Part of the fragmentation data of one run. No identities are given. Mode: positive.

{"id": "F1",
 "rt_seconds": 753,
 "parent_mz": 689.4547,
 "peaks": [[93.066, 3], [105.069, 4], [107.088, 3], [109.102, 23], [125.096, 7], [149.062, 6], [159.116, 3], [163.178, 3], [189.089, 8], [191.105, 5], [213.163, 3], [219.135, 4], [219.215, 3], [231.144, 9], [232.134, 2], [233.147, 3], [245.157, 15], [246.170, 3], [255.212, 16], [256.213, 7], [259.169, 4], [273.215, 6], [274.216, 3], [283.203, 7], [301.218, 100], [302.223, 18], [303.227, 5], [317.219, 7], [318.204, 2], [319.224, 2], [333.063, 4], [335.222, 4], [338.229, 3], [359.080, 6], [360.087, 5], [361.090, 5]]}

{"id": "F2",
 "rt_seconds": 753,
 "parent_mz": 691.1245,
 "peaks": [[81.068, 4], [95.084, 5], [109.102, 18], [110.103, 4], [125.092, 8], [149.061, 7], [149.151, 5], [177.180, 4], [189.099, 5], [193.106, 3], [205.122, 7], [220.138, 4], [231.136, 14], [233.152, 3], [245.154, 15], [246.162, 4], [255.213, 21], [256.218, 5], [259.164, 10], [273.225, 10], [283.198, 7], [284.214, 4], [301.217, 100], [302.218, 27], [303.221, 9], [317.209, 5], [331.087, 4], [333.059, 10], [347.085, 4], [359.074, 5], [359.130, 4], [360.077, 13], [361.090, 13], [362.124, 7], [407.733, 4], [691.133, 63]]}

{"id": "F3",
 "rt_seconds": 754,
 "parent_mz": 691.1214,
 "peaks": [[95.052, 6], [105.081, 4], [109.097, 14], [135.115, 8], [149.059, 5], [150.051, 5], [157.096, 5], [163.148, 6], [175.139, 5], [185.126, 5], [189.084, 10], [191.106, 4], [201.156, 5], [233.151, 5], [245.152, 20], [255.215, 13], [256.208, 4], [273.223, 7], [283.202, 6], [283.259, 6], [301.215, 72], [302.224, 12], [303.253, 4], [317.210, 9], [331.071, 12], [331.117, 7], [332.065, 5], [333.058, 19], [334.066, 8], [347.077, 6], [359.072, 19], [360.088, 22], [360.169, 4], [361.091, 18], [362.109, 5], [691.129, 100]]}

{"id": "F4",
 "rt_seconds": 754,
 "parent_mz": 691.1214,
 "peaks": [[107.085, 4], [109.099, 14], [145.139, 4], [149.056, 4], [151.074, 4], [162.117, 5], [163.077, 7], [189.087, 9], [219.144, 5], [231.145, 6], [245.153, 6], [246.160, 7], [255.212, 12], [258.217, 4], [266.217, 4], [273.221, 5], [285.212, 4], [299.202, 4], [301.219, 40], [302.221, 17], [314.113, 4], [317.210, 4], [331.089, 7], [332.057, 6], [333.062, 12], [334.067, 5], [334.192, 4], [346.063, 4], [347.071, 4], [359.081, 17], [360.087, 22], [360.182, 7], [361.094, 26], [362.088, 7], [493.003, 4], [691.128, 100]]}

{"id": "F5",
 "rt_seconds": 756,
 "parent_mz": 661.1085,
 "peaks": [[163.033, 17], [303.058, 25], [359.086, 85], [360.089, 100], [361.094, 90]]}

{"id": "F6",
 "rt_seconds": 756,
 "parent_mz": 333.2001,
 "peaks": [[69.067, 7], [81.075, 5], [83.082, 5], [83.102, 6], [91.053, 5], [93.071, 13], [94.075, 6], [95.045, 6], [97.062, 6], [107.085, 5], [109.101, 8], [133.100, 5], [135.082, 8], [135.116, 6], [145.105, 14], [149.059, 5], [159.121, 10], [161.094, 11], [161.131, 6], [173.129, 5], [185.133, 6], [187.149, 6], [197.140, 5], [198.106, 6], [201.152, 5], [203.137, 7], [213.127, 100], [214.132, 16], [215.135, 8], [289.218, 5], [297.188, 5], [297.233, 6]]}

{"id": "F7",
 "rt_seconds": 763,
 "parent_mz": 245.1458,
 "peaks": [[67.052, 14], [77.038, 10], [79.053, 19], [81.068, 12], [91.053, 42], [93.069, 18], [95.084, 22], [105.070, 45], [107.085, 44], [109.102, 13], [117.071, 18], [119.087, 25], [121.063, 10], [121.100, 11], [129.070, 16], [131.086, 43], [135.041, 10], [142.075, 10], [143.085, 72], [145.101, 55], [149.059, 13], [157.101, 100], [158.104, 16], [159.119, 34], [163.079, 9], [171.089, 13], [171.116, 15], [183.111, 11], [185.093, 17], [185.149, 12], [189.087, 24], [199.146, 61], [200.151, 13], [201.160, 12], [203.112, 19], [227.144, 16]]}

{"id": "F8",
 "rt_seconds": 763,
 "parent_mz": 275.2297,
 "peaks": [[69.068, 5], [79.057, 6], [81.070, 16], [83.087, 5], [85.069, 6], [91.056, 13], [93.069, 12], [95.084, 23], [105.069, 26], [107.088, 18], [109.102, 14], [119.084, 11], [121.099, 10], [123.119, 7], [131.086, 19], [133.104, 12], [135.116, 10], [137.086, 5], [143.086, 5], [145.100, 17], [147.113, 7], [157.098, 15], [159.117, 100], [160.118, 10], [161.089, 6], [161.129, 9], [171.128, 5], [173.132, 8], [175.161, 6], [187.152, 12], [203.178, 7], [213.164, 18], [229.195, 5], [231.172, 9], [241.160, 6], [275.228, 5]]}

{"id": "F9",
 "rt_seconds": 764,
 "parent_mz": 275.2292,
 "peaks": [[67.052, 9], [69.068, 6], [79.054, 6], [81.070, 17], [83.086, 5], [85.064, 6], [91.053, 11], [93.071, 14], [95.087, 20], [105.070, 25], [107.087, 10], [108.088, 4], [109.102, 6], [117.068, 5], [119.084, 18], [121.102, 4], [131.084, 19], [133.099, 22], [135.116, 8], [143.084, 6], [145.101, 18], [147.118, 20], [149.134, 5], [157.101, 16], [159.117, 100], [160.121, 13], [161.132, 5], [171.117, 5], [173.129, 12], [187.148, 11], [189.096, 5], [213.165, 23], [215.173, 5], [231.175, 8], [259.168, 7], [275.231, 7]]}

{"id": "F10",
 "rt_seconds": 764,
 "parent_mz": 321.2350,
 "peaks": [[69.070, 39], [81.070, 94], [85.066, 34], [91.054, 23], [93.071, 24], [95.085, 46], [97.101, 16], [99.081, 28], [105.071, 41], [107.084, 48], [109.102, 37], [119.087, 26], [121.100, 30], [123.117, 24], [133.101, 85], [135.115, 29], [145.101, 51], [147.116, 100], [149.058, 23], [149.128, 34], [159.115, 90], [161.132, 41], [162.136, 20], [173.134, 35], [175.113, 39], [175.150, 24], [177.160, 16], [179.113, 17], [187.145, 39], [193.123, 17], [201.165, 24], [229.193, 19], [257.228, 45], [275.234, 71], [276.243, 15], [303.236, 28]]}

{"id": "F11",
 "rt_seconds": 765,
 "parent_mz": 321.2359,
 "peaks": [[69.069, 56], [79.053, 31], [81.070, 87], [83.084, 19], [85.064, 42], [93.069, 27], [95.086, 100], [99.079, 22], [105.069, 69], [107.086, 48], [109.102, 43], [111.044, 24], [119.085, 47], [121.101, 25], [131.086, 40], [133.100, 91], [135.118, 36], [145.101, 48], [147.119, 70], [149.058, 29], [149.130, 33], [159.117, 80], [161.132, 42], [173.133, 37], [175.109, 43], [175.150, 18], [187.151, 26], [201.167, 25], [215.178, 21], [229.160, 20], [229.193, 20], [257.228, 47], [275.235, 87], [276.238, 30], [285.224, 27], [303.231, 44]]}

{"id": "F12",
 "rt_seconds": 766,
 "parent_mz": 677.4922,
 "peaks": [[95.086, 2], [145.105, 2], [175.108, 3], [179.103, 2], [221.155, 2], [229.152, 2], [247.172, 3], [257.225, 15], [258.238, 3], [275.237, 52], [276.240, 8], [285.223, 13], [286.221, 3], [303.232, 100], [304.233, 28], [305.264, 3], [321.242, 30], [322.246, 5], [339.249, 2]]}

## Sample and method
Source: Eremophila viscida
Instrument: micrOTOF-Q II
Preparation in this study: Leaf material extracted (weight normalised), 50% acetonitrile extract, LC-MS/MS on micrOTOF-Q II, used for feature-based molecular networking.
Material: leaf extract
Phylogenetic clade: h
Setting: eremean
Study: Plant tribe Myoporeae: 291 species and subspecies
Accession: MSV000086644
